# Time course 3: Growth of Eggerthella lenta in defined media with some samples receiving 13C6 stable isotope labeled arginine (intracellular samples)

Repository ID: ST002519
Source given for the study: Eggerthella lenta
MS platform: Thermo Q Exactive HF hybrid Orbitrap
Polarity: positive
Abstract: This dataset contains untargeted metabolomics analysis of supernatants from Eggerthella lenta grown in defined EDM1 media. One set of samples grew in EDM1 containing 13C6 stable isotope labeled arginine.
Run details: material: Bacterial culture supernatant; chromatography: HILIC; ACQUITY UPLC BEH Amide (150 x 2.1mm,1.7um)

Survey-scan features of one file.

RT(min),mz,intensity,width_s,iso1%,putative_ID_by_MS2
1.04,184.9858,8.0e6,3,-,
1.04,143.9592,5.1e6,1,3,
1.04,88.0758,3.4e6,1,-,
1.04,186.9812,3.1e6,3,-,
1.04,97.9689,2.3e6,2,-,
1.04,117.1388,1.8e6,1,-,
1.04,182.9621,1.7e6,1,-,
1.04,140.9960,1.6e6,3,-,
1.04,116.9720,8.7e5,1,-,
1.04,117.9799,4.2e5,1,-,
1.04,115.0867,4.1e5,1,-,
1.04,118.9675,3.7e5,1,-,
1.05,100.0758,2.5e6,2,-,
1.05,118.0863,9.4e5,2,-,
1.05,86.0965,7.8e5,2,-,
1.05,116.0707,4.3e5,2,-,
1.05,60.0446,3.1e5,2,-,
1.05,460.2700,3.0e7,3,29,C26H38NO6+
1.05,384.3115,2.9e5,1,-,
1.06,432.2385,1.1e8,2,26,
1.06,415.2119,5.3e7,2,27,
1.06,281.1385,2.4e6,2,14,
1.06,135.0806,1.2e6,2,10,
1.06,91.0543,1.1e6,3,-,
1.06,846.4434,1.1e6,2,68,
1.06,108.0577,1.1e6,2,-,
1.06,108.0601,9.8e5,2,-,
1.06,437.1937,7.7e5,2,22,
1.06,370.3319,6.1e5,3,20,
1.06,107.0856,5.9e5,2,-,
1.06,103.8012,4.8e5,2,-,
1.06,459.2493,4.6e5,2,-,
1.06,103.8034,4.4e5,2,-,
1.06,295.1180,4.3e5,2,-,
1.06,397.2014,4.1e5,2,-,
1.06,242.2121,3.6e5,2,-,
1.06,453.1679,3.5e5,2,24,
1.06,368.3163,3.0e5,2,-,
1.07,228.1961,8.2e6,3,12,C13H26NO2+
1.07,74.0966,1.9e6,3,-,
1.07,273.2537,4.1e5,3,-,
1.08,214.1800,4.3e6,3,14,
1.10,100.0758,2.7e6,2,7,
1.10,200.1645,1.3e6,3,11,C11H22NO2+
1.10,372.3477,3.8e5,2,-,
1.11,341.2803,1.6e7,2,21,CUDA (internal standard); C19H36N2O3 [M+H]+
1.11,158.0271,1.5e7,5,-,
1.11,144.9823,5.8e6,6,4,
1.11,284.3315,1.2e6,2,-,
1.11,237.2326,1.2e6,2,-,
1.11,186.1491,1.0e6,8,10,
1.11,72.0809,9.2e5,5,-,
1.11,120.0558,8.2e5,2,-,
1.11,216.1958,7.6e5,2,-,
1.11,312.3629,6.3e5,2,-,
1.11,103.9557,6.2e5,6,-,
1.11,388.3425,6.0e5,2,-,
1.11,352.3215,5.0e5,2,-,
1.11,386.3269,4.5e5,2,-,
1.11,242.1756,4.4e5,2,-,
1.11,172.1335,4.4e5,6,-,
1.11,258.2065,3.7e5,3,-,
1.11,105.9539,3.2e5,6,-,
1.11,121.9663,3.2e5,6,-,
1.12,214.0896,3.3e8,12,11,
1.12,198.1854,1.5e7,342,12,
1.12,118.0652,1.1e7,10,7,
1.12,244.1910,6.7e6,2,13,C13H26NO3+
1.12,226.1804,4.5e6,2,-,
1.12,139.9880,2.0e6,8,-,
1.12,77.0389,1.7e6,5,-,
1.12,124.0871,1.0e6,9,8,
1.12,130.1592,7.3e5,2,-,
1.12,141.9835,6.5e5,10,-,
1.12,330.3006,5.3e5,2,-,
1.12,316.3212,4.7e5,2,-,
1.12,99.5123,4.6e5,2,-,
1.12,60.0446,4.6e5,10,-,
1.12,125.1075,4.5e5,8,-,
1.12,84.0809,4.3e5,3,-,
1.12,142.0040,4.3e5,12,-,
1.12,114.0550,3.7e5,5,-,
1.12,192.1383,3.5e5,70,-,
1.12,120.0809,3.3e5,30,-,
1.12,274.2742,3.1e5,2,-,
1.12,95.0492,3.0e5,10,-,
1.12,111.0203,3.0e5,2,-,
1.12,86.0601,2.9e5,12,-,
1.12,128.0707,2.9e5,10,-,
1.13,212.0745,2.2e6,6,12,
1.13,163.1330,1.4e6,10,11,
1.13,230.1755,9.4e5,2,-,
1.13,302.2692,9.4e5,2,16,
1.13,212.1649,9.1e5,2,-,
1.13,61.0399,8.7e5,7,-,
1.13,210.0588,7.9e5,6,10,
1.13,170.0269,3.0e5,9,-,
1.13,231.1164,2.0e7,12,11,
1.13,105.0448,3.6e5,12,12,
1.14,132.1021,4.6e6,8,6,C6H14NO2+
1.14,214.0800,2.0e6,12,-,
1.14,125.0711,3.4e5,67,-,
1.14,214.9721,3.3e5,8,-,
1.14,166.0977,3.2e5,3,-,
1.14,213.2125,3.1e5,4,-,
1.15,214.0317,5.7e5,7,-,
1.17,196.1698,3.5e7,343,13,C12H22NO+
1.17,132.1021,4.2e6,59,-,C6H14NO2+
1.17,100.0758,2.9e6,143,-,
1.17,86.0965,1.5e6,6,6,C5H12N+
1.17,72.0809,1.1e6,8,-,
1.17,116.0707,1.0e6,43,-,C5H10NO2+
1.17,61.0398,9.5e5,6,-,
1.17,90.0550,4.6e5,10,-,
1.21,97.9688,1.6e6,2,2,
1.22,86.0965,1.5e6,7,-,C5H12N+
1.22,139.9634,4.6e5,7,-,
1.23,141.9588,7.4e6,8,3,
1.23,182.9853,6.9e6,8,4,
1.23,159.9693,1.1e6,7,4,
1.23,113.9638,8.9e5,7,-,
1.23,138.9955,6.6e5,23,4,
1.23,199.9754,6.5e5,6,-,
1.23,180.9898,4.0e5,8,-,
1.23,287.8888,3.3e5,6,-,
1.23,172.9566,3.0e5,7,-,
1.24,97.9689,1.5e6,2,2,
1.24,86.0965,1.3e6,2,-,C5H12N+
1.27,60.0446,4.4e5,4,-,
1.27,88.0758,3.5e5,4,-,
1.27,70.0653,3.0e5,6,-,
1.28,214.1122,2.8e5,6,-,
1.29,196.1615,3.0e5,82,-,
1.30,214.0327,4.0e5,25,-,
1.30,90.0551,3.1e5,4,-,
1.31,72.0809,7.7e5,7,-,
1.32,61.0399,8.0e5,4,-,
1.32,214.1494,3.1e5,7,-,
1.33,86.0965,1.2e6,6,-,
1.33,77.0389,8.1e5,5,-,
1.33,60.0446,4.6e5,9,-,
1.33,214.0674,3.1e5,7,-,
1.34,244.1910,6.2e6,3,13,C13H26NO3+
1.34,226.1804,4.1e6,3,12,
1.35,214.1089,3.4e5,12,-,
1.37,97.9689,9.1e5,8,-,
1.37,113.9638,4.8e5,9,-,
1.37,230.1754,2.3e6,2,10,C12H24NO3+
1.37,212.1649,1.9e6,2,13,
1.37,88.0758,3.2e5,9,-,
1.38,74.0965,2.8e6,2,-,
1.38,61.0400,8.9e5,3,-,
1.41,77.0389,8.5e5,7,-,
1.41,97.9689,8.0e5,6,-,
1.41,216.1597,5.1e5,3,-,
1.41,195.1575,3.9e5,342,-,
1.41,214.1462,3.8e5,9,-,
1.42,158.0271,8.0e6,11,-,
1.42,72.0809,8.9e5,5,-,
1.42,198.1493,6.9e5,3,-,
1.42,214.0295,3.0e5,10,-,
1.47,74.0966,2.8e6,2,-,
1.47,61.0399,1.0e6,6,-,
1.48,60.0446,5.2e5,17,-,
1.49,86.0965,1.4e6,10,-,
1.49,70.0653,3.0e5,13,-,
1.50,158.0272,7.3e6,27,-,
1.50,113.9638,5.1e5,10,-,
1.50,88.0758,3.3e5,7,-,
1.51,97.9689,8.4e5,7,-,
1.54,90.0551,3.9e5,24,-,
1.58,74.0965,3.2e6,3,-,
1.58,72.0809,8.9e5,7,-,
1.58,97.9689,8.2e5,8,-,
1.58,214.1490,3.1e5,14,-,
1.61,170.1177,4.6e5,4,9,
1.61,70.0652,3.2e5,8,7,
1.61,61.0399,1.0e6,17,-,
1.61,214.1090,3.8e5,14,-,
1.64,77.0389,6.8e5,7,8,
1.67,113.9638,4.2e5,4,-,
1.69,74.0965,3.5e6,10,-,
1.69,72.0809,8.1e5,8,-,
1.70,214.1453,3.0e5,7,-,
1.74,72.0809,6.8e5,5,-,
1.75,74.0966,3.3e6,3,-,
1.76,121.0398,4.4e5,4,-,
1.77,139.0504,6.3e5,5,8,C6H7N2O2+
1.80,74.0966,3.9e6,2,-,
1.80,72.0809,8.2e5,5,-,
1.81,61.0399,1.0e6,8,-,
1.81,77.0389,7.1e5,4,-,
1.81,113.9638,4.4e5,34,-,
1.81,214.1477,3.1e5,8,-,
1.81,88.0758,2.9e5,33,-,
1.83,97.9689,7.8e5,10,3,
1.83,214.0705,3.2e5,9,-,
1.84,61.0399,9.0e5,4,-,
1.86,214.0311,3.1e5,19,12,
1.88,70.0652,2.8e5,5,-,
1.89,77.0389,6.6e5,3,-,
1.89,60.0446,5.1e5,30,-,
1.89,122.0966,2.9e5,7,8,
1.92,74.0966,3.0e6,2,-,
1.93,158.0271,6.5e6,11,-,
1.94,61.0399,1.0e6,5,-,
1.94,97.9689,7.1e5,13,-,
1.95,74.0965,3.7e6,6,-,
1.95,198.1769,3.1e5,6,-,
1.96,86.0965,1.3e6,19,-,C5H12N+
1.96,77.0389,7.2e5,4,-,
1.97,61.0399,1.0e6,4,-,
1.99,214.1457,3.1e5,18,10,
2.05,61.0399,1.0e6,5,2,
2.05,70.0652,2.8e5,4,-,
2.06,74.0965,3.9e6,9,-,
2.06,72.0809,8.9e5,18,-,
2.06,90.0551,3.4e5,27,-,
2.07,214.0339,3.0e5,9,-,
2.07,198.1769,2.9e5,7,-,
2.08,61.0399,1.0e6,5,-,
2.10,77.0389,6.1e5,7,-,
2.11,304.2848,8.4e5,17,-,C17H38NO3+
2.11,97.9689,5.5e5,33,-,
2.11,130.1592,3.3e5,18,-,
2.15,74.0966,3.4e6,3,-,
2.15,61.0399,9.9e5,11,-,
2.15,72.0809,7.5e5,12,-,
2.18,141.9588,2.8e6,69,-,
2.19,61.0399,9.8e5,2,-,
2.21,214.1480,3.0e5,14,-,
2.25,77.0389,6.4e5,5,9,
2.29,77.0389,6.9e5,2,9,
2.32,60.0446,5.1e5,4,-,
2.32,332.3162,3.1e5,5,29,
2.32,92.0370,2.8e5,3,-,
2.33,74.0965,4.1e6,6,-,
2.33,72.0809,8.1e5,9,-,
2.33,70.0653,2.8e5,13,-,
2.35,158.0272,5.5e6,4,-,
2.35,288.2900,5.1e5,4,20,
2.36,77.0389,5.8e5,6,8,
2.37,74.0966,3.8e6,2,-,
2.37,118.0654,3.7e6,2,-,
2.37,60.0446,4.8e5,6,-,
2.46,74.0965,4.2e6,6,-,
2.46,304.2850,1.2e6,7,19,C17H38NO3+
2.47,118.0654,3.2e6,2,-,
2.47,130.1593,1.0e6,5,7,
2.47,77.0389,6.4e5,11,-,
2.49,61.0399,1.1e6,6,-,
2.50,116.0708,8.2e5,3,-,
2.50,60.0446,4.7e5,4,-,
2.53,214.1464,2.8e5,35,12,
2.54,61.0399,9.7e5,3,-,
2.57,214.0705,3.8e5,10,-,
2.58,74.0966,3.0e6,3,-,
2.58,61.0399,8.5e5,5,-,
2.61,244.2637,7.5e5,5,16,C15H34NO+
2.61,198.1769,2.9e5,24,-,
2.62,77.0389,6.2e5,10,-,
2.63,61.0399,9.2e5,4,-,
2.64,74.0965,4.4e6,12,-,
2.64,72.0809,7.6e5,5,-,
2.64,288.2900,6.1e5,5,16,
2.64,70.0653,2.7e5,8,-,
2.66,60.0446,4.4e5,14,-,
2.67,86.0966,7.0e5,6,-,C5H12N+
2.68,72.0809,5.8e5,3,-,
2.72,74.0966,4.3e6,3,4,
2.72,61.0399,9.7e5,16,-,
2.72,90.0551,3.5e5,26,-,
2.72,102.1279,3.2e5,80,-,C6H16N+
2.72,198.1770,2.9e5,6,-,
2.73,132.1021,3.6e6,47,-,C6H14NO2+
2.73,86.0965,1.3e6,5,-,C5H12N+
2.73,72.0809,8.2e5,4,-,
2.73,244.2638,7.9e5,4,18,C15H34NO+
2.75,61.0399,9.1e5,3,-,
2.76,214.1089,2.7e5,19,-,
2.77,158.0272,5.5e6,6,-,
2.78,74.0966,4.1e6,3,-,
2.80,86.0966,8.4e5,3,-,C5H12N+
2.80,60.0446,4.5e5,4,-,
2.81,74.0965,4.6e6,3,-,
2.81,90.0551,3.2e5,3,-,
2.84,77.0389,5.9e5,3,-,
2.90,74.0965,4.6e6,8,-,
2.90,72.0809,8.7e5,36,-,
2.90,60.0446,4.5e5,7,-,
2.91,198.1769,3.0e5,12,-,
2.92,158.0272,6.3e6,10,-,
2.92,116.0708,9.0e5,41,-,
2.92,124.0871,5.8e5,78,-,C6H10N3+
2.93,214.0327,3.1e5,11,12,
2.98,74.0965,4.8e6,5,-,
2.98,77.0389,6.1e5,8,-,
3.02,158.0271,5.4e6,5,-,
3.02,77.0389,5.7e5,3,-,
3.03,61.0399,1.1e6,3,-,
3.03,60.0446,4.9e5,10,-,
3.11,214.0705,3.1e5,4,-,
3.13,60.0446,5.0e5,6,-,
3.13,90.0551,3.2e5,27,-,
3.16,132.1021,3.3e6,31,-,C6H14NO2+
3.16,86.0965,1.2e6,12,-,C5H12N+
3.18,214.0324,2.7e5,11,-,
3.19,70.0653,2.9e5,5,-,
3.21,158.0272,5.6e6,17,-,
3.21,77.0389,6.1e5,5,-,
3.23,74.0965,5.2e6,13,-,
3.24,61.0399,1.1e6,17,-,
3.24,196.1657,4.8e5,6,-,
3.25,214.0852,1.9e6,6,-,
3.26,77.0389,5.9e5,4,-,
3.29,74.0966,4.4e6,2,6,
3.31,74.0965,5.0e6,5,4,
3.33,60.0446,4.5e5,5,-,
3.36,86.0965,1.1e6,8,-,C5H12N+
3.39,74.0965,4.9e6,8,-,
3.40,86.0966,9.6e5,3,-,C5H12N+
3.41,198.1769,3.1e5,30,-,
3.43,77.0389,5.8e5,10,-,
3.43,214.1089,3.1e5,13,-,
3.44,61.0399,8.8e5,8,-,
3.44,116.0707,8.6e5,19,-,
3.44,144.1021,6.9e5,273,-,C7H14NO2+
3.44,124.0871,5.7e5,21,-,C6H10N3+
3.44,139.0504,4.7e5,6,-,C6H7N2O2+
3.45,72.0810,6.8e5,5,-,
3.48,214.0300,2.7e5,13,-,
3.49,214.1018,9.9e5,50,11,
3.50,72.0808,5.3e5,3,-,
3.51,100.0758,2.0e6,3,-,
3.52,198.1768,3.0e5,7,-,
3.53,158.0271,5.7e6,10,-,
3.53,86.0965,1.1e6,9,-,C5H12N+
3.53,77.0389,6.1e5,10,-,
3.53,60.0446,4.2e5,10,-,
3.59,102.1278,4.8e5,36,8,C6H16N+
3.59,198.1769,3.0e5,28,-,
3.59,88.0758,2.7e5,10,-,
3.60,74.0966,4.4e6,3,-,
3.62,74.0965,5.2e6,4,5,
3.63,61.0399,1.0e6,9,-,
3.63,124.0871,6.1e5,25,-,C6H10N3+
3.70,158.0272,5.6e6,13,-,
3.70,77.0389,6.0e5,7,-,
3.73,60.0446,4.7e5,10,-,
3.74,158.1178,2.6e6,261,-,C8H16NO2+
3.74,118.1228,5.2e5,3,-,C6H16NO+
3.75,86.0965,1.3e6,23,-,C5H12N+
3.75,72.0809,8.2e5,20,-,
3.75,90.0551,3.6e5,24,-,
3.76,60.0446,4.3e5,7,-,
3.77,74.0966,4.6e6,2,-,
3.77,77.0389,6.0e5,5,-,
3.78,61.0399,7.9e5,4,-,
3.80,118.1228,9.2e5,4,-,C6H16NO+
3.84,158.0272,5.8e6,12,-,
3.84,74.0965,4.9e6,8,5,
3.84,70.0653,2.8e5,15,-,
3.86,142.0865,7.5e5,239,-,
3.86,72.0810,6.4e5,4,-,
3.87,116.0707,8.8e5,22,-,
3.90,72.0809,8.4e5,10,-,
3.91,90.0551,3.0e5,12,-,
3.98,74.0965,4.6e6,3,5,
3.98,214.0705,2.9e5,14,-,
3.98,70.0653,2.8e5,11,-,
3.99,60.0446,4.5e5,15,-,
3.99,214.1472,3.0e5,60,-,
4.03,158.0271,5.7e6,2,-,
4.03,77.0389,6.0e5,9,-,
4.06,61.0399,8.9e5,5,-,
4.06,86.0966,8.5e5,6,-,C5H12N+
4.06,88.0758,2.7e5,4,-,
4.09,72.0809,7.7e5,10,-,
4.10,74.0966,5.3e6,3,-,
4.10,100.0759,2.5e6,5,-,
4.10,86.0965,1.2e6,7,-,C5H12N+
4.10,77.0389,6.4e5,3,7,
4.10,214.0311,2.8e5,10,13,
4.10,87.0918,2.7e5,5,-,
4.11,88.0758,2.9e5,5,-,
4.12,158.0272,5.9e6,9,-,
4.12,118.0654,3.5e6,2,-,
4.13,214.1453,2.7e5,8,10,
4.14,74.0965,5.8e6,6,-,
4.15,61.0399,1.0e6,8,-,
4.17,118.0654,3.1e6,3,-,
4.20,74.0965,6.5e6,13,5,
4.20,60.0446,5.5e5,10,-,
4.20,87.0918,3.5e5,9,-,
4.20,88.0758,2.9e5,6,-,
4.22,158.0272,5.1e6,3,-,
4.22,86.0965,1.2e6,4,-,C5H12N+
4.22,116.0708,9.3e5,25,-,
4.22,72.0809,7.9e5,9,-,
4.22,102.1278,3.2e5,31,-,
